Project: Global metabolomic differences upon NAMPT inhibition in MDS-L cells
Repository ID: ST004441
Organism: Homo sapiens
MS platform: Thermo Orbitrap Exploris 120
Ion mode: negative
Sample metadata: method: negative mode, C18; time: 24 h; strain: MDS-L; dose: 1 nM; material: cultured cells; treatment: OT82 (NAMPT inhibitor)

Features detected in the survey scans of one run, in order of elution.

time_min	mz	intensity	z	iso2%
3.10	119.933	1.0e5	-	-
3.10	857.518	7.8e4	-	-
3.10	704.569	7.5e4	-	-
3.10	307.158	7.2e4	-	-
3.10	339.207	5.6e4	-	-
3.10	171.066	5.6e4	-	-
3.10	487.268	4.9e4	-	-
3.10	157.872	4.6e4	-	-
3.10	75.009	4.2e4	-	-
3.10	137.024	4.0e4	-	-
3.10	551.363	3.2e4	-	-
3.10	275.114	3.1e4	-	-
3.10	773.533	3.0e4	-	-
3.10	127.077	2.8e4	-	-
3.11	377.236	1.7e5	1	-
3.11	171.832	5.5e4	-	-
3.11	242.176	5.0e4	-	-
3.11	276.054	3.5e4	-	-
3.11	392.284	2.8e4	-	-
3.11	299.149	7.0e4	-	-
3.11	395.293	4.3e4	-	-
3.11	173.118	4.0e4	-	-
3.11	199.098	3.8e4	-	-
3.11	227.129	3.3e4	-	-
3.11	317.225	3.3e4	-	-
3.11	329.124	3.1e4	-	-
3.12	819.595	4.0e4	-	-
3.12	112.999	3.2e4	-	-
3.12	417.211	3.0e4	-	-
3.13	793.580	3.8e4	-	-
3.13	116.964	3.6e4	-	-
3.13	679.546	3.5e4	-	-
3.13	611.329	4.6e4	-	-
3.13	116.893	3.7e4	-	-
3.13	229.145	3.5e4	-	-
3.13	171.832	3.2e4	-	-
3.13	189.077	3.2e4	-	-
3.13	911.565	3.1e4	-	-
3.13	470.261	2.7e4	-	-
3.14	163.040	7.0e4	-	-
3.14	342.178	3.9e4	-	-
3.14	612.385	3.6e4	-	-
3.14	257.176	3.6e4	-	-
3.14	285.134	3.2e4	-	-
3.14	248.582	1.1e5	-	-
3.14	539.326	4.2e4	-	-
3.14	571.325	3.4e4	-	-
3.14	320.190	3.2e4	-	-
3.14	769.502	2.8e4	-	-
3.14	117.020	2.8e4	-	-
3.15	99.926	3.4e5	-	-
3.15	858.522	4.6e4	-	-
3.15	116.952	3.8e4	-	-
3.15	145.039	3.7e4	-	-
3.15	201.040	3.1e4	-	-
3.15	671.297	3.0e4	-	-
3.15	180.957	2.8e4	-	-
3.15	100.934	1.5e5	-	-
3.15	759.509	3.0e4	-	-
3.15	655.456	2.8e4	-	-
3.15	121.039	2.7e4	-	-
3.16	816.576	3.8e4	-	-
3.16	272.820	3.4e4	-	-
3.16	116.946	3.4e4	-	-
3.16	134.047	3.2e4	-	-
3.16	183.066	3.1e4	-	-
3.16	393.278	3.0e4	-	-
3.16	654.461	2.8e4	-	-
3.16	116.972	1.3e5	-	-
3.16	366.222	6.4e4	-	-
3.16	199.170	4.6e4	-	-
3.16	141.924	4.2e4	-	-
3.16	185.045	4.1e4	-	-
3.16	451.292	3.2e4	-	-
3.16	889.579	3.1e4	-	-
3.16	82.029	3.0e4	-	-
3.16	158.082	2.7e4	-	-
3.17	417.322	3.7e4	-	-
3.17	269.103	3.5e4	-	-
3.17	297.243	3.4e4	-	-
3.18	99.926	2.8e5	-	-
3.18	551.362	5.0e4	-	-
3.18	217.108	4.5e4	-	-
3.18	116.896	3.4e4	-	-
3.18	315.145	3.3e4	-	-
3.18	221.067	3.0e4	-	-
3.18	121.030	1.2e5	-	-
3.18	307.264	1.2e5	1	-
3.18	884.537	9.9e4	-	-
3.18	478.390	7.7e4	1	-
3.18	392.317	7.2e4	-	-
3.18	163.040	5.8e4	-	-
3.18	289.129	4.4e4	-	-
3.18	162.866	3.4e4	-	-
3.18	371.138	3.2e4	-	-
3.18	755.527	3.1e4	-	-
3.18	738.508	3.0e4	-	-
3.18	275.114	2.9e4	-	-
3.19	618.485	4.8e4	-	-
3.19	239.060	4.4e4	-	-
3.19	373.297	4.3e4	-	-
3.19	597.368	4.2e4	-	-
3.19	66.018	4.1e4	-	-
3.19	259.865	3.8e4	-	-
3.19	194.049	9.2e4	-	-
3.19	287.114	7.1e4	-	-
3.19	171.832	6.0e4	-	-
3.19	473.283	3.1e4	-	-
3.19	197.082	3.1e4	-	-
3.19	163.912	2.9e4	-	-
3.19	160.869	2.8e4	-	-
3.19	99.926	3.1e5	-	-
3.19	68.002	4.6e4	-	-
3.19	118.918	4.5e4	-	-
3.19	158.912	4.5e4	-	-
3.19	117.020	4.1e4	-	-
3.19	345.028	3.9e4	-	-
3.19	211.988	3.6e4	-	-
3.19	276.054	3.2e4	-	-
3.20	367.269	6.3e4	-	-
3.20	313.079	5.4e4	-	-
3.20	169.087	4.2e4	-	-
3.20	571.326	3.9e4	-	-
3.20	764.523	3.7e4	-	-
3.20	211.134	3.5e4	-	-
3.20	705.571	3.3e4	-	-
3.20	138.890	3.1e4	-	-
3.20	243.160	2.9e4	-	-
3.20	276.058	2.8e4	-	-
3.20	143.021	2.7e4	-	-
3.20	84.009	4.3e4	-	-
3.20	98.025	4.3e4	-	-
3.20	130.957	3.5e4	-	-
3.20	116.910	3.4e4	-	-
3.20	538.388	3.3e4	-	-
3.20	182.989	3.2e4	-	-
3.20	417.211	2.9e4	-	-
3.21	307.195	5.5e4	-	-
3.21	536.406	4.6e4	-	-
3.21	594.219	4.2e4	-	-
3.21	331.140	4.2e4	-	-
3.21	222.121	2.9e4	-	-
3.21	367.215	5.1e4	-	-
3.21	760.512	3.7e4	-	-
3.21	369.268	3.1e4	-	-
3.21	343.177	3.0e4	-	-
3.22	270.252	7.5e4	-	-
3.22	257.139	4.2e4	-	-
3.22	71.014	3.8e4	-	-
3.22	99.045	3.7e4	-	-
3.22	181.018	2.7e4	-	-
3.22	889.577	2.7e4	-	-
3.23	248.973	5.2e4	-	-
3.23	185.118	4.8e4	-	-
3.23	116.951	3.4e4	-	-
3.23	599.544	9.3e4	-	-
3.23	679.547	4.6e4	-	-
3.23	80.002	4.4e4	-	-
3.23	345.155	3.9e4	-	-
3.23	116.904	3.8e4	-	-
3.23	366.220	3.8e4	-	-
3.23	95.952	3.7e4	-	-
3.23	168.034	3.3e4	-	-
3.23	113.024	3.1e4	-	-
3.23	351.252	3.0e4	-	-
3.23	155.071	3.0e4	-	-
3.24	513.355	3.8e4	-	-
3.24	612.386	3.6e4	-	-
3.24	83.050	3.2e4	-	-
3.24	220.968	3.1e4	-	-
3.24	654.461	3.0e4	-	-
3.24	207.106	2.9e4	-	-
3.24	171.832	5.6e4	-	-
3.24	163.040	5.0e4	-	-
3.24	185.045	3.6e4	-	-
3.24	132.924	2.7e4	-	-
3.24	129.976	2.7e4	-	-
3.25	487.268	2.7e4	-	-
3.25	116.913	5.9e4	-	-
3.25	399.975	4.7e4	-	-
3.25	116.944	3.2e4	-	-
3.25	223.798	3.1e4	-	-
3.25	315.145	2.9e4	-	-
3.26	459.351	3.8e4	-	-
3.26	163.912	3.7e4	-	-
3.26	538.377	3.5e4	-	-
3.26	241.075	3.1e4	-	-
3.26	315.109	2.9e4	-	-
3.26	116.964	2.9e4	-	-
3.26	223.020	5.1e4	-	-
3.26	748.527	2.8e4	-	-
3.26	246.107	2.7e4	-	-
3.27	147.959	2.5e5	-	-
3.27	137.987	4.0e4	-	-
3.27	317.124	3.8e4	-	-
3.27	134.047	3.4e4	-	-
3.27	793.579	3.1e4	-	-
3.27	113.061	3.0e4	-	-
3.27	470.261	2.7e4	-	-
3.27	702.597	6.0e4	-	-
